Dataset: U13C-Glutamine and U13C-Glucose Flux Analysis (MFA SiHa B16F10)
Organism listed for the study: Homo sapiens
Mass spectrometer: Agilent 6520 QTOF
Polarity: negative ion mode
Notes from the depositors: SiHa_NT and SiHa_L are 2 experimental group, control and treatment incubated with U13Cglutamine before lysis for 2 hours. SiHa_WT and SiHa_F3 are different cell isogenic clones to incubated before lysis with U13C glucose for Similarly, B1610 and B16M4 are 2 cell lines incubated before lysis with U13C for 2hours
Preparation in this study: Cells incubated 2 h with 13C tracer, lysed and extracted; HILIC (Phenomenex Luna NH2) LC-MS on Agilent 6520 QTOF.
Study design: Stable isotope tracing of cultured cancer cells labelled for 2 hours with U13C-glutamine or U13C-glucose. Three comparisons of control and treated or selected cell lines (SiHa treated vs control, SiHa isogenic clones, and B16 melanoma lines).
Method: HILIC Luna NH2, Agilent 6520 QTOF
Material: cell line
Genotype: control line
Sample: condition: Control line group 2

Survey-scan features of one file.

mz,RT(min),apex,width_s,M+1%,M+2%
225.072,3.98,9.9e2,25,-,-
166.055,3.98,8.7e2,10,-,-
912.560,4.00,1.3e3,5,-,-
733.534,4.00,9.9e2,31,-,-
334.147,4.00,8.6e2,8,-,-
958.971,4.00,8.4e2,68,-,-
705.508,4.02,2.8e3,23,-,-
383.169,4.02,1.9e3,21,-,-
766.563,4.02,9.5e2,5,-,-
882.524,4.02,8.6e2,20,-,-
707.520,4.03,1.9e3,27,73,-
222.049,4.03,1.6e3,45,-,-
305.009,4.03,1.2e3,10,-,-
120.986,4.03,1.1e3,53,-,-
419.150,4.05,1.4e3,24,-,-
367.027,4.07,2.5e3,27,-,-
764.559,4.07,2.3e3,12,-,-
403.136,4.07,9.6e2,13,-,-
146.028,4.08,1.9e3,117,-,-
285.043,4.08,1.1e3,11,-,-
345.121,4.08,1.0e3,16,-,-
566.231,4.08,9.0e2,26,-,-
465.162,4.10,1.6e3,27,-,-
881.521,4.10,1.4e3,22,-,-
832.648,4.10,1.3e3,16,-,-
120.043,4.12,1.6e3,11,-,-
392.290,4.12,1.4e3,37,-,-
180.064,4.12,1.1e3,21,-,-
186.087,4.13,1.8e3,18,-,-
312.164,4.15,2.8e3,24,-,-
870.563,4.15,1.8e3,13,-,-
245.097,4.15,1.6e3,24,-,-
152.001,4.15,1.3e3,50,-,-
143.108,4.15,9.2e2,11,-,-
833.648,4.15,9.2e2,17,-,-
413.119,4.15,8.8e2,27,-,-
278.120,4.15,8.6e2,13,-,-
255.090,4.17,1.7e3,33,-,-
228.065,4.17,1.4e3,27,-,-
213.185,4.17,1.3e3,18,-,-
403.140,4.17,1.2e3,15,-,-
872.550,4.17,1.1e3,16,-,-
166.062,4.17,1.1e3,20,-,-
789.549,4.17,1.0e3,40,79,-
299.137,4.18,2.6e3,28,-,-
117.037,4.18,2.0e3,35,-,-
170.079,4.18,1.7e3,42,-,-
563.223,4.18,1.3e3,29,-,-
767.541,4.18,9.2e2,14,-,-
833.519,4.20,2.6e3,19,58,-
869.559,4.20,2.5e3,25,71,74
182.075,4.20,1.5e3,24,-,-
290.057,4.20,1.1e3,27,-,-
151.042,4.20,1.1e3,13,-,-
311.153,4.22,2.2e3,19,-,-
110.045,4.22,2.2e3,28,-,-
843.549,4.22,2.1e3,24,53,-
764.545,4.22,1.4e3,5,-,-
299.258,4.22,1.2e3,21,-,-
896.583,4.22,9.5e2,23,-,-
723.505,4.23,2.9e3,29,-,-
199.078,4.23,2.0e3,41,-,-
897.573,4.23,1.1e3,14,-,-
227.030,4.23,1.0e3,39,-,-
629.435,4.23,9.7e2,10,-,-
143.032,4.23,8.9e2,42,-,-
807.505,4.25,1.7e3,15,49,-
122.044,4.25,1.2e3,29,-,-
822.559,4.25,1.1e3,25,-,-
483.129,4.25,9.8e2,8,-,-
136.017,4.25,9.1e2,9,-,-
91.032,4.27,1.6e3,24,-,-
810.514,4.27,1.4e3,19,-,-
320.149,4.27,9.6e2,13,-,-
914.573,4.28,2.1e3,21,58,-
558.212,4.28,1.6e3,34,-,-
60.045,4.28,1.3e3,19,-,-
293.176,4.28,1.0e3,18,-,-
278.116,4.28,9.8e2,11,-,-
161.047,4.28,9.7e2,29,-,-
874.553,4.28,9.0e2,16,68,-
385.072,4.28,8.7e2,7,-,-
430.221,4.30,2.8e3,18,-,-
304.052,4.30,1.7e3,30,-,-
475.135,4.30,1.6e3,38,-,-
567.229,4.30,1.1e3,17,-,-
366.029,4.30,9.6e2,41,-,-
907.534,4.30,9.5e2,23,-,-
788.524,4.32,2.7e3,26,-,-
244.137,4.32,2.1e3,19,-,-
131.041,4.32,2.0e3,38,-,-
867.577,4.32,1.4e3,24,-,-
895.579,4.32,1.2e3,17,-,-
841.563,4.32,1.1e3,38,-,-
275.105,4.33,1.4e3,14,-,-
482.293,4.33,1.2e3,24,-,-
567.224,4.33,1.2e3,16,-,-
90.019,4.33,1.2e3,33,-,-
148.049,4.33,9.7e2,16,-,-
288.052,4.35,2.4e3,46,-,-
865.566,4.35,2.2e3,30,-,-
778.558,4.35,1.9e3,32,-,-
573.217,4.35,1.9e3,32,-,-
791.543,4.35,1.6e3,32,-,-
572.219,4.35,1.3e3,28,-,-
343.161,4.35,9.4e2,27,-,-
824.561,4.35,8.5e2,27,-,-
893.580,4.37,1.5e3,30,74,-
789.530,4.37,1.5e3,29,-,-
873.554,4.37,1.1e3,19,73,-
566.225,4.37,1.1e3,7,-,-
227.027,4.38,1.1e3,19,-,-
150.933,4.38,1.0e3,36,-,-
404.138,4.40,1.9e3,40,-,-
781.567,4.40,1.3e3,32,-,-
441.162,4.40,1.1e3,20,-,-
213.090,4.40,9.7e2,11,-,-
320.143,4.40,8.5e2,17,-,-
356.174,4.42,1.2e3,35,-,-
122.046,4.43,9.8e2,12,-,-
168.066,4.43,8.6e2,9,-,-
777.555,4.45,1.2e3,28,-,-
245.097,4.47,9.3e2,8,-,-
293.174,4.48,1.3e3,27,-,-
271.225,4.48,9.7e2,9,-,-
114.031,4.50,9.8e2,22,-,-
319.149,4.55,9.8e2,4,-,-
407.155,4.57,2.8e3,41,29,-
601.232,4.57,1.4e3,35,-,-
467.168,4.57,1.0e3,9,-,-
225.076,4.57,9.1e2,8,-,-
270.149,4.57,9.0e2,6,-,-
269.209,4.58,1.6e3,5,-,-
214.093,4.58,1.5e3,9,-,-
345.117,4.60,1.4e3,6,-,-
404.144,4.60,1.1e3,8,-,-
120.041,4.62,1.7e3,34,-,-
329.286,4.62,1.1e3,32,-,-
701.588,4.62,9.4e2,24,66,-
138.018,4.62,8.5e2,8,-,-
253.216,4.63,1.7e3,34,-,-
390.809,4.63,9.9e2,22,-,-
479.174,4.65,2.0e3,41,42,-
389.308,4.65,1.8e3,38,36,-
297.141,4.65,1.0e3,8,-,-
388.815,4.67,1.5e3,40,-,-
601.238,4.67,1.2e3,7,-,-
314.105,4.67,1.0e3,31,-,-
153.033,4.67,9.7e2,15,-,-
365.119,4.67,9.4e2,23,-,-
304.161,4.68,1.7e3,27,-,-
146.080,4.68,1.3e3,33,-,-
654.530,4.68,1.0e3,20,-,-
651.519,4.68,8.6e2,23,61,-
386.817,4.70,1.2e3,40,-,-
227.098,4.70,1.0e3,8,-,-
273.103,4.70,9.2e2,20,-,-
641.570,4.70,8.4e2,32,-,-
200.081,4.72,2.0e3,29,-,-
525.144,4.72,8.8e2,31,42,-
359.119,4.73,1.1e3,30,-,-
865.561,4.73,1.0e3,6,-,-
229.058,4.73,9.6e2,20,-,-
739.510,4.73,9.1e2,40,-,-
286.105,4.75,1.2e3,25,-,-
269.207,4.75,1.2e3,14,-,-
291.099,4.77,1.0e3,7,-,-
271.225,4.77,1.0e3,8,-,-
310.146,4.77,8.7e2,13,-,-
290.048,4.78,1.3e3,18,-,-
850.602,4.78,1.3e3,11,-,-
793.308,4.78,1.1e3,38,77,-
273.099,4.78,9.4e2,36,-,-
173.119,4.80,1.2e3,6,-,-
121.028,4.80,9.0e2,22,-,-
889.573,4.82,2.9e3,44,-,-
205.161,4.82,9.1e2,19,-,-
467.164,4.82,9.0e2,7,-,-
751.524,4.82,9.0e2,10,-,-
314.102,4.82,8.5e2,11,-,-
914.588,4.82,8.4e2,23,-,-
600.233,4.83,2.7e3,46,-,-
844.577,4.83,1.1e3,8,-,-
381.154,4.83,1.0e3,9,-,-
217.033,4.83,9.3e2,14,-,-
93.035,4.85,2.6e3,42,-,-
272.103,4.85,2.1e3,41,-,-
738.507,4.85,1.9e3,37,-,-
329.146,4.85,1.1e3,4,-,-
381.159,4.85,1.1e3,19,-,-
343.165,4.85,8.7e2,15,-,-
847.609,4.87,1.4e3,32,-,-
848.600,4.87,1.1e3,28,-,-
312.018,4.87,1.1e3,22,-,-
291.096,4.87,1.0e3,11,-,-
897.620,4.87,9.6e2,23,52,-
375.146,4.87,9.2e2,9,-,-
870.588,4.87,9.0e2,7,-,-
792.547,4.88,2.0e3,40,-,-
247.046,4.88,1.4e3,17,-,-
849.570,4.88,1.1e3,20,-,-
767.534,4.88,1.1e3,41,67,-
871.589,4.88,9.6e2,41,-,-
796.561,4.90,1.0e3,29,-,-
840.565,4.92,1.8e3,60,-,-
304.157,4.92,1.0e3,9,-,-
235.181,4.93,2.4e3,57,-,-
845.574,4.93,9.8e2,30,-,-
849.578,4.93,9.4e2,19,-,-
319.141,4.93,8.6e2,4,-,-
793.561,4.95,2.5e3,34,48,52
234.043,4.95,2.5e3,26,-,-
843.580,4.95,1.7e3,59,-,-
842.571,4.95,1.3e3,51,-,-
901.591,4.95,1.0e3,22,59,-
209.069,4.95,8.4e2,26,-,-
233.049,4.97,1.2e3,8,-,-
483.165,4.97,9.7e2,22,-,-
892.583,4.97,8.7e2,30,-,-
818.566,4.98,1.9e3,53,-,-
714.506,4.98,1.5e3,37,-,-
386.816,4.98,9.8e2,38,-,-
868.582,5.00,1.9e3,29,-,-
844.583,5.00,1.1e3,38,-,-
876.616,5.00,1.0e3,52,-,-
846.577,5.00,9.0e2,9,-,-
266.151,5.00,8.9e2,28,-,-
821.572,5.02,1.6e3,47,-,-
443.133,5.02,1.3e3,17,-,-
816.575,5.03,2.6e3,53,-,-
869.589,5.03,1.9e3,32,-,-
873.617,5.03,1.0e3,33,-,-
177.042,5.05,1.4e3,68,-,-
222.041,5.05,1.2e3,7,-,-
442.136,5.05,9.8e2,36,-,-
850.602,5.07,1.2e3,11,-,-
315.142,5.08,1.3e3,7,-,-
242.014,5.08,1.1e3,14,-,-
870.595,5.08,1.0e3,27,-,-
819.580,5.10,2.5e3,45,51,-
791.558,5.10,1.9e3,42,-,-
315.138,5.10,1.5e3,24,-,-
817.576,5.10,1.5e3,44,-,-
222.038,5.12,1.2e3,6,-,-
362.107,5.12,1.0e3,21,-,-
443.132,5.13,1.4e3,42,-,-
795.554,5.13,1.1e3,25,-,-
892.598,5.13,8.6e2,19,-,-
289.096,5.15,2.6e3,18,-,-
705.991,5.15,2.4e3,296,-,-
261.080,5.17,1.4e3,16,-,-
360.020,5.17,9.1e2,18,-,-
253.020,5.17,8.7e2,31,-,-
349.151,5.18,2.4e3,19,-,-
247.043,5.18,2.4e3,43,-,-
282.041,5.18,2.0e3,20,-,-
317.127,5.20,2.5e3,19,-,-
319.110,5.20,2.1e3,12,-,-
338.037,5.20,1.6e3,23,-,-
146.026,5.20,1.4e3,10,-,-
217.032,5.22,1.1e3,10,-,-
286.102,5.22,1.1e3,12,-,-
329.093,5.22,1.0e3,12,-,-
375.991,5.22,9.0e2,11,-,-
298.019,5.22,8.6e2,17,-,-
249.030,5.23,1.7e3,15,-,-
103.055,5.23,9.8e2,18,-,-
184.071,5.23,8.6e2,13,-,-
165.190,5.23,8.4e2,17,-,-
535.218,5.25,1.7e3,22,-,-
637.208,5.25,8.8e2,20,-,-
367.106,5.27,2.5e3,32,-,-
325.035,5.27,1.0e3,23,-,-
316.148,5.28,2.8e3,13,-,-
345.110,5.28,2.8e3,12,-,-
255.128,5.28,1.6e3,9,-,-
274.054,5.30,9.1e2,16,-,-
391.144,5.32,1.4e3,25,-,-
726.524,5.32,1.3e3,37,-,-
341.122,5.32,1.2e3,20,-,-
319.117,5.32,1.2e3,7,-,-
466.167,5.32,8.5e2,9,-,-
366.116,5.33,2.1e3,16,-,-
342.146,5.33,2.0e3,15,-,-
205.083,5.33,1.5e3,24,-,-
171.135,5.33,1.4e3,33,-,-
142.066,5.33,1.3e3,21,-,-
299.070,5.33,1.3e3,7,-,-
492.191,5.33,9.7e2,20,-,-
481.076,5.35,2.3e3,31,-,-
391.149,5.35,1.3e3,8,-,-
286.098,5.35,1.1e3,36,-,-
740.521,5.35,9.5e2,49,-,-
291.100,5.35,8.9e2,15,-,-
310.129,5.37,2.2e3,18,-,-
415.154,5.37,1.6e3,23,-,-
230.137,5.37,1.5e3,19,-,-
351.032,5.37,9.9e2,21,-,-
331.100,5.37,9.2e2,9,-,-
356.135,5.38,2.2e3,15,-,-
384.149,5.38,1.8e3,23,29,-
287.102,5.38,9.3e2,15,-,-
724.519,5.40,2.8e3,43,-,-
725.522,5.40,2.7e3,36,-,-
241.038,5.40,2.2e3,24,-,-
152.042,5.40,1.6e3,41,-,-
443.128,5.40,1.1e3,8,-,-
825.583,5.40,1.0e3,45,-,-
171.102,5.42,2.1e3,25,-,-
335.112,5.43,1.5e3,11,-,-
299.075,5.43,1.2e3,14,-,-
233.090,5.45,2.5e3,25,-,-
429.159,5.45,1.8e3,15,40,-
283.029,5.45,1.3e3,8,-,-
750.535,5.47,2.9e3,64,-,-
263.038,5.47,1.2e3,6,-,-
301.087,5.47,1.0e3,8,-,-
329.185,5.47,9.0e2,25,-,-
332.110,5.48,1.2e3,16,-,-
791.566,5.48,9.9e2,14,-,-
546.138,5.50,1.3e3,9,-,-
341.112,5.50,1.1e3,17,-,-
230.047,5.52,1.5e3,20,-,-
173.958,5.52,1.4e3,58,-,-
301.094,5.52,1.0e3,8,-,-
222.018,5.52,9.9e2,19,-,-
117.017,5.52,8.5e2,27,-,-
824.580,5.53,1.9e3,45,-,-
283.033,5.53,1.6e3,27,-,-
753.542,5.53,1.2e3,46,-,-
258.921,5.57,9.1e2,12,-,-
266.014,5.57,8.9e2,21,-,-
226.069,5.57,8.6e2,27,-,-
752.539,5.58,1.9e3,56,-,-
287.099,5.58,1.3e3,13,-,-
407.156,5.58,1.1e3,28,-,-
272.104,5.58,9.8e2,6,-,-
350.091,5.60,2.2e3,14,-,-
212.081,5.60,9.4e2,16,-,-
360.118,5.62,2.1e3,34,-,-
662.230,5.62,1.5e3,27,55,-
331.095,5.62,8.4e2,8,-,-
125.023,5.63,1.5e3,38,-,-
310.137,5.63,1.5e3,5,-,-
367.104,5.63,1.4e3,10,-,-
850.596,5.65,2.0e3,65,60,-
845.593,5.65,1.1e3,68,-,-
227.203,5.65,9.4e2,7,-,-
192.065,5.65,8.9e2,14,-,-
663.231,5.65,8.6e2,25,-,-
329.102,5.67,2.6e3,26,-,-
202.048,5.67,9.3e2,8,-,-
115.043,5.68,2.6e3,28,-,-
468.153,5.68,1.4e3,33,-,-
283.030,5.68,1.3e3,25,-,-
263.037,5.68,1.1e3,17,-,-
546.131,5.68,1.1e3,27,-,-
806.558,5.68,1.0e3,10,-,-
291.102,5.68,9.9e2,16,-,-
820.583,5.68,9.3e2,22,61,-
237.014,5.68,8.9e2,24,-,-
220.060,5.70,9.7e2,17,-,-
332.109,5.70,9.0e2,16,-,-
240.080,5.72,2.4e3,24,-,-
261.058,5.72,2.2e3,47,-,-
241.032,5.72,1.3e3,18,-,-
416.145,5.73,1.5e3,46,-,-
232.922,5.73,1.2e3,9,-,-
391.125,5.75,1.4e3,10,-,-
253.020,5.75,1.1e3,9,-,-
866.587,5.75,1.0e3,20,-,-
344.130,5.77,2.4e3,11,-,-
204.082,5.77,1.9e3,15,-,-
844.584,5.77,1.2e3,44,-,-
239.022,5.78,2.6e3,13,-,-
286.102,5.78,9.3e2,24,-,-
599.314,5.80,1.7e3,31,-,-
171.138,5.80,1.1e3,41,-,-
181.060,5.82,1.6e3,8,-,-
240.078,5.82,1.6e3,17,-,-
777.564,5.82,1.5e3,25,-,-
383.142,5.82,1.1e3,5,-,-
828.583,5.83,1.6e3,59,-,-
765.536,5.83,1.1e3,23,-,-
774.548,5.87,2.7e3,58,-,-
249.030,5.87,2.0e3,12,-,-
146.026,5.87,1.6e3,7,-,-
233.046,5.87,1.5e3,62,-,-
182.046,5.87,1.3e3,27,-,-
776.570,5.88,2.1e3,60,-,-
804.576,5.88,1.9e3,59,69,63
818.574,5.88,1.1e3,26,-,-
325.030,5.92,1.4e3,21,-,-
202.047,5.92,1.0e3,13,-,-
209.070,5.92,8.8e2,41,-,-
778.560,5.93,1.7e3,56,62,35
807.579,5.93,1.3e3,43,-,-
263.033,5.93,9.7e2,7,-,-
291.100,5.93,8.8e2,6,-,-
282.037,5.93,8.4e2,7,-,-
